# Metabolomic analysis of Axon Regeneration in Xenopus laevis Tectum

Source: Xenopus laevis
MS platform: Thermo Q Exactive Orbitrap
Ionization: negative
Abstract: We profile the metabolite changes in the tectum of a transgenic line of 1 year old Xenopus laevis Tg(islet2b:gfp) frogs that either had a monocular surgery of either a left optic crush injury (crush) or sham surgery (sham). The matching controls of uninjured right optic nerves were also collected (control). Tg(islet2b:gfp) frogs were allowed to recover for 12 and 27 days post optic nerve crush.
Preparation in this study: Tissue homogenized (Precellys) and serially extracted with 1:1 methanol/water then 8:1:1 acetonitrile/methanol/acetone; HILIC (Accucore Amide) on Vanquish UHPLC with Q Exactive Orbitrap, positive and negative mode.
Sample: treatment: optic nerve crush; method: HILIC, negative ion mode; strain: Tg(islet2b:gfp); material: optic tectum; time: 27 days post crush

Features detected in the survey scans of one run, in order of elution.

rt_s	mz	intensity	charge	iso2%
91	206.9213	4.3e3	-	-
91	211.9155	3.9e3	-	-
91	298.9431	3.8e3	-	-
91	152.9246	3.2e3	-	-
91	210.8669	3.2e3	-	-
91	452.9233	3.0e3	-	-
91	218.8810	2.9e3	-	-
91	87.7155	2.8e3	-	-
91	182.9879	2.5e3	-	-
91	118.0135	2.4e3	-	-
91	265.1481	2.2e3	-	-
91	226.9089	2.1e3	-	-
91	188.8574	2.1e3	-	-
91	192.8550	1.9e3	-	-
91	232.8585	1.8e3	-	-
91	209.9186	1.5e3	-	-
91	205.8414	1.3e3	-	-
92	220.8342	2.2e3	-	-
92	87.7168	1.6e3	-	-
93	87.7151	1.8e3	-	-
95	221.8002	3.1e4	-	-
95	193.8150	3.0e4	-	-
95	186.8970	1.8e4	-	-
95	139.0010	1.6e4	-	-
95	161.8749	9.3e3	-	-
95	135.9700	7.9e3	-	-
95	188.8941	6.7e3	-	-
95	242.8993	6.2e3	-	-
95	122.8929	5.9e3	-	-
95	215.8768	5.8e3	-	-
95	196.8924	2.8e3	-	-
95	179.8618	2.7e3	-	-
95	275.9062	2.5e3	-	-
95	195.8054	2.4e3	-	-
95	153.8991	2.3e3	-	-
95	178.9036	2.2e3	-	-
95	228.8208	1.8e3	-	-
95	247.8925	1.5e3	-	-
95	161.8842	1.5e3	-	-
95	236.7588	1.4e3	-	-
96	92.0058	3.7e4	-	-
97	196.8108	1.0e4	-	-
97	136.9088	5.6e3	-	-
97	170.8833	1.8e3	-	-
97	217.8738	1.6e3	-	-
97	154.9227	1.2e3	-	-
99	194.8551	1.7e3	-	-
100	198.8079	1.3e4	-	-
100	287.0784	2.7e3	-	-
100	87.7171	2.7e3	-	-
101	180.8989	2.0e4	-	-
101	138.8591	1.9e4	-	-
101	255.8221	1.9e4	-	-
101	257.8193	1.7e4	-	-
101	146.9377	1.2e4	-	-
101	143.8642	9.2e3	-	-
101	135.9700	6.7e3	-	-
101	195.8051	2.7e3	-	-
101	157.8622	1.7e3	-	-
101	163.8719	1.2e3	-	-
102	167.8359	5.5e3	-	-
102	169.8343	1.7e3	-	-
102	993.6075	1.2e3	-	-
103	82.9706	3.1e4	-	-
103	177.8648	5.6e3	-	-
104	169.8328	4.0e3	-	-
104	148.9516	2.9e3	-	-
105	68.9944	1.7e4	-	-
105	189.8645	4.4e3	-	-
105	179.8632	1.6e3	-	-
105	181.8602	1.4e3	-	-
105	87.7183	1.4e3	-	-
105	90.9924	1.3e3	-	-
105	112.9719	1.2e3	-	-
107	91.0043	1.1e4	-	-
107	171.8306	1.9e3	-	-
107	172.9405	1.4e3	-	-
107	110.9746	1.4e3	-	-
109	244.8067	2.1e3	-	-
109	789.4364	1.9e3	-	-
109	187.8937	1.6e3	-	-
110	102.9556	8.4e3	-	-
110	275.9062	2.0e3	-	-
110	87.7113	1.3e3	-	-
111	170.8701	3.7e4	-	-
111	138.8591	3.6e4	-	-
111	248.9605	3.5e4	-	-
111	82.9706	3.5e4	-	-
111	225.7955	3.1e4	1	22
111	186.0014	3.0e4	-	-
111	193.8150	3.0e4	-	-
111	139.0010	2.9e4	-	-
111	114.0163	2.8e4	-	-
111	172.8672	2.8e4	-	-
111	158.8459	2.6e4	-	-
111	157.8716	2.4e4	-	-
111	129.9748	2.3e4	-	-
111	148.0065	2.3e4	-	-
111	146.9377	2.2e4	-	-
111	93.0067	2.0e4	-	-
